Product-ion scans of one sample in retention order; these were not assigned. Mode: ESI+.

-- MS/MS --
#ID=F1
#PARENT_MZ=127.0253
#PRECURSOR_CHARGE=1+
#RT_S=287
# peak_mz height
100.9525 100
102.0997 17
110.5705 16
122.6013 16

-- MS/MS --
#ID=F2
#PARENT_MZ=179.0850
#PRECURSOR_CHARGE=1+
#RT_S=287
# peak_mz height
100.9579 5
101.0187 100
102.0218 8
103.0137 31
104.0190 10
134.9043 7
137.9132 7

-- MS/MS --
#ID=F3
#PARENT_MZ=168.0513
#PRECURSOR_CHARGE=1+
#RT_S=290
# peak_mz height
103.9674 31
110.0088 100
112.0506 11
112.1336 12
154.8959 39

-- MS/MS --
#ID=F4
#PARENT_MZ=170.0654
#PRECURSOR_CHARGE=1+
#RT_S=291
# peak_mz height
102.9416 12
103.9143 8
112.0015 100
112.1501 9
116.0606 59
124.9515 15
126.9338 75
136.8891 48
146.9652 9
159.1283 21

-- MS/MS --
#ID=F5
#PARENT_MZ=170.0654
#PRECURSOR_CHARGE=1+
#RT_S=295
# peak_mz height
100.9554 29
102.9465 100
103.9140 17
107.9634 16
111.9867 62
115.9655 96
118.8918 28
129.9597 20
142.0923 16
143.0038 16
151.8701 15
156.1680 15
159.8594 25
167.1568 17

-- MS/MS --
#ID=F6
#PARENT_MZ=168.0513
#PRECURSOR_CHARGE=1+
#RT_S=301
# peak_mz height
101.0249 11
104.9905 28
106.9641 100
119.9417 15
126.0609 13

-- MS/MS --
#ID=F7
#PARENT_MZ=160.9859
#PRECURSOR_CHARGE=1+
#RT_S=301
# peak_mz height
100.9547 100
100.9902 8
101.0164 13
102.9511 36
103.0569 5
140.8901 10

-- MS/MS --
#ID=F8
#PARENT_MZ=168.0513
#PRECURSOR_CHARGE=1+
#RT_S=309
# peak_mz height
100.9575 100
101.9755 56
112.0618 10
128.9811 39
152.0495 37
158.1398 11
162.9647 17

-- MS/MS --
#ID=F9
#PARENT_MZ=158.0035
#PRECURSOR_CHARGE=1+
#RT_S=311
# peak_mz height
102.0369 5
102.9494 100
102.9928 11
104.9663 34
122.9448 22
130.9524 10
141.1258 23
143.0730 28
156.0766 35

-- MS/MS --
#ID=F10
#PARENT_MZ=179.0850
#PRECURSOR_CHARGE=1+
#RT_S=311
# peak_mz height
101.0175 100
101.0694 4
101.9501 9
102.9500 18
103.0135 91
103.9422 10
104.1261 4
136.8987 5

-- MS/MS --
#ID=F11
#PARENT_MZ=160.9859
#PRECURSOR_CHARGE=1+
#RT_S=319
# peak_mz height
100.9547 100
101.0222 9
101.9592 21
102.9444 29
104.0955 10
105.0302 41
105.0599 8
106.0638 80
117.0605 14
117.1108 9
158.8920 14

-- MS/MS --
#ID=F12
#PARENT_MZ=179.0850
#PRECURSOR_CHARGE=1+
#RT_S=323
# peak_mz height
101.0175 100
102.0198 24
102.1318 8
103.0149 67
103.9514 11
106.9853 20
120.9390 4
153.0658 5

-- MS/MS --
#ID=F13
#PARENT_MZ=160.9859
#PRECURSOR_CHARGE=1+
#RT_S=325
# peak_mz height
100.9558 82
102.9325 100
103.0146 20
103.0482 8
111.0284 7
123.0514 52
138.0288 7
146.0924 27
150.0485 7

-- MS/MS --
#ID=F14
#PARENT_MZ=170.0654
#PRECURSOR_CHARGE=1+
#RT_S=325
# peak_mz height
102.9581 34
103.0484 100
103.9708 34
142.9344 73
160.8505 7

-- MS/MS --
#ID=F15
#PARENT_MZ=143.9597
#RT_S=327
# peak_mz height
100.9589 100
103.6691 9
105.0297 75
108.3010 10
116.9903 8

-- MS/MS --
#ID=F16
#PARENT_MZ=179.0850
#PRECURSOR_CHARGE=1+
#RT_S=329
# peak_mz height
101.0199 100
102.0162 42
102.9409 22
103.0131 84
105.9859 13
136.0143 11
156.8962 13
163.9162 28

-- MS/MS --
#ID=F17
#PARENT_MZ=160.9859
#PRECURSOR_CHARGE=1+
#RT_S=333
# peak_mz height
100.9533 100
101.1088 10
102.0130 25
102.9613 30
116.0500 33
117.0573 32
118.9141 10
121.0879 33
123.0514 11

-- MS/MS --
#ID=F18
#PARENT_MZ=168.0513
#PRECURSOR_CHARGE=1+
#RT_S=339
# peak_mz height
100.9570 42
104.9443 26
104.9907 11
105.0649 68
105.0956 17
106.0851 16
107.0470 100
128.1512 17
136.8905 25
143.9819 24
145.9676 10

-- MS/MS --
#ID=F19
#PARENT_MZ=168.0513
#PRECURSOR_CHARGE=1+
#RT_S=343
# peak_mz height
102.9527 100
103.0649 25
103.8915 15
103.9551 12
119.0330 14
129.9713 33
129.9925 20
134.1309 21
135.0281 23
147.9041 12
148.8722 12

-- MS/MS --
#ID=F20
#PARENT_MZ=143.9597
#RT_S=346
# peak_mz height
100.9571 100
102.9418 47
115.0601 38
123.0552 45
124.0322 9
127.8398 6

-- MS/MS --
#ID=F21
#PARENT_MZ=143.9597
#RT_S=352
# peak_mz height
100.0120 4
100.9594 100
102.1081 8
102.9419 26
104.9373 24
134.8582 4

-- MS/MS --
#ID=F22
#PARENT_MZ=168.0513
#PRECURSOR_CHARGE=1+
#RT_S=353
# peak_mz height
100.9561 13
100.9924 11
102.9337 100
106.9878 19
109.0396 19
124.9616 18
137.9029 17
155.9530 11

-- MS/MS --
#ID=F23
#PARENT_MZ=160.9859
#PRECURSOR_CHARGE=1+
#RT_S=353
# peak_mz height
100.9534 36
102.0143 100
103.0408 22
114.8609 13
126.9639 24
129.9570 29

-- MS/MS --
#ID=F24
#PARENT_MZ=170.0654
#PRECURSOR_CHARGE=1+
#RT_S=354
# peak_mz height
100.9535 100
102.9579 31
122.0497 8
130.8979 11
134.9008 21
136.8963 33
155.0748 7

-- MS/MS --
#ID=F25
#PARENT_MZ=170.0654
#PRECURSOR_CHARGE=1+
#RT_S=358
# peak_mz height
100.9561 92
101.0360 97
101.0631 44
105.9527 100
114.9028 27
156.0776 81
160.0530 26

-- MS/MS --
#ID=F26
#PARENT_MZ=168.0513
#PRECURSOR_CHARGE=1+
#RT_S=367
# peak_mz height
100.9556 16
102.9508 100
117.0578 13
118.1479 8
130.9565 10
132.0720 10

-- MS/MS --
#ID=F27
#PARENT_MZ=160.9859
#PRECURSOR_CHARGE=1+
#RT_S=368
# peak_mz height
100.9531 62
105.0259 13
117.0545 100
126.9595 23
130.0657 40
153.9867 12
157.8298 9

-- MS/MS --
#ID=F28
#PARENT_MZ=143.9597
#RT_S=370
# peak_mz height
100.9604 100
101.3310 9
103.0480 25
103.7042 8
132.8755 8

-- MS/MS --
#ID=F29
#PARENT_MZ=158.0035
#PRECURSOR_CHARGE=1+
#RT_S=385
# peak_mz height
100.0774 38
100.9565 56
101.0916 20
102.0160 41
102.9609 100
116.0662 38
156.2042 13

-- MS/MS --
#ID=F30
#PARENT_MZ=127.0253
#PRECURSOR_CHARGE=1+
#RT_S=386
# peak_mz height
107.9520 100
115.8454 12
125.1241 12

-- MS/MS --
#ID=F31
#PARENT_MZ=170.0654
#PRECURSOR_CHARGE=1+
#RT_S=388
# peak_mz height
100.9469 29
102.9542 100
103.0804 9
111.1069 15
113.1008 8
132.9630 72
164.8180 8

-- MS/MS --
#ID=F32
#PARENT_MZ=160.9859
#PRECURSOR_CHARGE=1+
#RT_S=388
# peak_mz height
100.9563 17
102.0128 30
104.0121 11
115.0515 100
124.9718 23
141.8203 6
144.0965 19
150.0624 6

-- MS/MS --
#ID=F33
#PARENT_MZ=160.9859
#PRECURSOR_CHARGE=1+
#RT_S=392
# peak_mz height
100.9609 100
101.0092 22
102.9510 38
105.8753 16
117.0530 11
120.0772 24
142.9184 10
153.9999 19

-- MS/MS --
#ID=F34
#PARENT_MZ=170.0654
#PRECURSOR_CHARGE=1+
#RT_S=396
# peak_mz height
100.9606 100
100.9969 7
116.1590 7
142.9292 10
143.0106 6

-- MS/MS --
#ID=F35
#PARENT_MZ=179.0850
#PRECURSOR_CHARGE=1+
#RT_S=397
# peak_mz height
100.9553 14
101.0173 100
101.9917 4
102.0182 24
103.0137 90
107.0660 7
108.0846 12
119.0397 6
120.9622 6
124.9400 17

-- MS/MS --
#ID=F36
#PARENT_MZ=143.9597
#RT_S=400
# peak_mz height
100.9595 90
102.9293 100
109.4547 17
115.4974 17
118.9180 67
126.1757 9

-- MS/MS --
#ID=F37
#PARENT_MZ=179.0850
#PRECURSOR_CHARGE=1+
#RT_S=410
# peak_mz height
101.0181 100
102.9161 8
102.9412 12
103.0175 22
104.9723 8

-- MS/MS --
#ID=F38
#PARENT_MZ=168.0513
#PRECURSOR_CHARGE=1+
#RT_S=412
# peak_mz height
102.9386 31
105.0978 14
106.0660 14
121.0886 20
143.9383 100

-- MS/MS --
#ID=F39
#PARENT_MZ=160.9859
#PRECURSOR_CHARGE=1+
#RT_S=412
# peak_mz height
100.9573 51
101.0197 55
101.9574 100
102.0274 13
102.9370 10
103.0179 16
104.0124 22
106.0616 24
106.0885 11
114.0514 8
146.0552 37
157.1675 8

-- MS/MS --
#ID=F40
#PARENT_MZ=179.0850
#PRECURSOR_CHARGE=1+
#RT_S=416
# peak_mz height
101.0176 100
102.0125 14
102.9433 18
103.0130 79
104.9486 27
120.0840 7
120.9634 12
128.9209 19

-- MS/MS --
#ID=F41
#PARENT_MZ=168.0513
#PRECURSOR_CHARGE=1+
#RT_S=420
# peak_mz height
101.9568 62
102.9450 100
103.9382 29
106.9672 24
119.0459 47
125.1338 21
127.1679 16
130.1723 12
155.9815 24
162.1659 12

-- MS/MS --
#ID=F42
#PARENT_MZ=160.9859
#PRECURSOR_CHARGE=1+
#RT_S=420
# peak_mz height
100.9554 100
103.0098 55
104.0440 47
114.0099 9
120.0745 33
130.0886 14
141.9259 28
144.1750 12

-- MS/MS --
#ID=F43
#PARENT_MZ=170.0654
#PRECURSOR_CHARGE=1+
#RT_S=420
# peak_mz height
105.9969 100
106.0428 23
109.9568 18
138.9489 74

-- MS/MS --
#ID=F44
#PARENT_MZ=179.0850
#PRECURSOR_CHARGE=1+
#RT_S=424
# peak_mz height
101.0191 100
101.1408 5
103.0131 52
110.9460 5
111.0014 5
123.0195 7
130.9561 8
134.8996 6
152.0582 9

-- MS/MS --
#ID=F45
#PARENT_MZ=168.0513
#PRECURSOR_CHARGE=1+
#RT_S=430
# peak_mz height
102.9572 100
152.9207 25
160.9970 10
161.9432 10

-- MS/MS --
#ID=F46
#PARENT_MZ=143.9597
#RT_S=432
# peak_mz height
100.9576 100
101.7481 7
102.3041 8
120.2713 11
130.6153 7
130.9734 8
131.2472 8
141.6299 7

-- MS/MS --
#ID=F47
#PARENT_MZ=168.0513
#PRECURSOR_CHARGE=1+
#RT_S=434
# peak_mz height
100.9656 100
102.9173 18
106.0195 58
110.1015 31
111.0932 15
130.9571 33

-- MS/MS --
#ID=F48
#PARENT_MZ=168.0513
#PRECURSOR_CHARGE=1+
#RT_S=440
# peak_mz height
105.0333 55
134.1036 100
140.0561 18
152.0606 12
154.0598 29
160.1419 12

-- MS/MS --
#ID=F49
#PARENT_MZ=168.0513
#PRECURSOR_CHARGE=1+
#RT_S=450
# peak_mz height
100.9518 100
106.0727 38
107.8782 41
132.9680 67

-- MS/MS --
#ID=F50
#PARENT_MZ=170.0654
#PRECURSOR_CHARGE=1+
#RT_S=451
# peak_mz height
102.9556 100
108.9627 35
109.5867 9
122.9393 17
131.6667 6
138.2047 13
141.5759 7
142.4548 6

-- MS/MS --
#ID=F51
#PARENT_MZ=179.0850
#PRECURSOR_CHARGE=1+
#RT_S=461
# peak_mz height
100.9358 7
101.0189 100
102.0119 7
103.0158 75
104.9461 5
108.9603 17
122.9650 7
124.9632 5

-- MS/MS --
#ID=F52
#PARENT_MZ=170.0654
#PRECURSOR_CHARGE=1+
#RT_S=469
# peak_mz height
100.9661 100
102.9531 19
104.9640 43
124.9301 22
140.0218 9

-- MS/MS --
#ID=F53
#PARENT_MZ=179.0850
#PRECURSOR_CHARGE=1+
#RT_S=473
# peak_mz height
101.0184 100
101.1389 4
102.0160 10
102.9522 44
103.0151 46
114.9650 5
134.9048 5
136.8898 6

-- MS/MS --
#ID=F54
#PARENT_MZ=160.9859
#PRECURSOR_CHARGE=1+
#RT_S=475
# peak_mz height
100.9580 100
101.0161 53
101.9528 23
102.9356 76
102.9946 36
130.8902 10
133.1010 11
148.0279 10
149.8734 10
153.0245 11

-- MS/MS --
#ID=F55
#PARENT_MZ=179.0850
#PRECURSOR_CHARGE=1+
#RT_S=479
# peak_mz height
100.9506 14
101.0204 100
102.0180 23
103.0107 19
106.0680 6
110.9549 7
120.9121 9
120.9610 9
136.8941 10
149.9581 5
151.0574 19
156.8852 5
160.8909 7

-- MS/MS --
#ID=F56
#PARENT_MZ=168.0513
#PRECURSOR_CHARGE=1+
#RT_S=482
# peak_mz height
100.9515 100
101.9434 18
102.9538 38
111.0406 54
111.0692 12
116.1463 10
117.0589 41

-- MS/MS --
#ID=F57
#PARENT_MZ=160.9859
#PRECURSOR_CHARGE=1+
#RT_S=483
# peak_mz height
100.9573 100
101.9739 58
103.0175 4
103.0494 32
110.9684 15
114.9668 12
117.0559 16
130.0607 6
130.0796 5
135.0454 7

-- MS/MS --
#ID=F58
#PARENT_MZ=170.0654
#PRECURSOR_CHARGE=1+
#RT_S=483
# peak_mz height
100.9507 17
116.0494 100
131.0701 10
145.0977 10

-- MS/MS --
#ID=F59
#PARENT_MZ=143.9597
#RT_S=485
# peak_mz height
101.6971 5
103.0376 100
103.1628 6
109.4418 5
117.2288 5
125.8145 5

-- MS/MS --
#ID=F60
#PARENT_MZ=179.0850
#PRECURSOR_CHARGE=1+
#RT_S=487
# peak_mz height
100.9533 8
101.0170 100
102.9357 13
103.0143 50
104.0127 8
104.9472 17
106.9882 4
109.0096 22
136.0126 7
144.9355 5
150.9039 6

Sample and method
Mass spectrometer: 6530 QTOF/MS
Sample: run type: blank
Dataset: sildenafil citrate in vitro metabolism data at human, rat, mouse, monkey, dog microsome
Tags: sildenafil, liver microsome, metabolite, metabolism
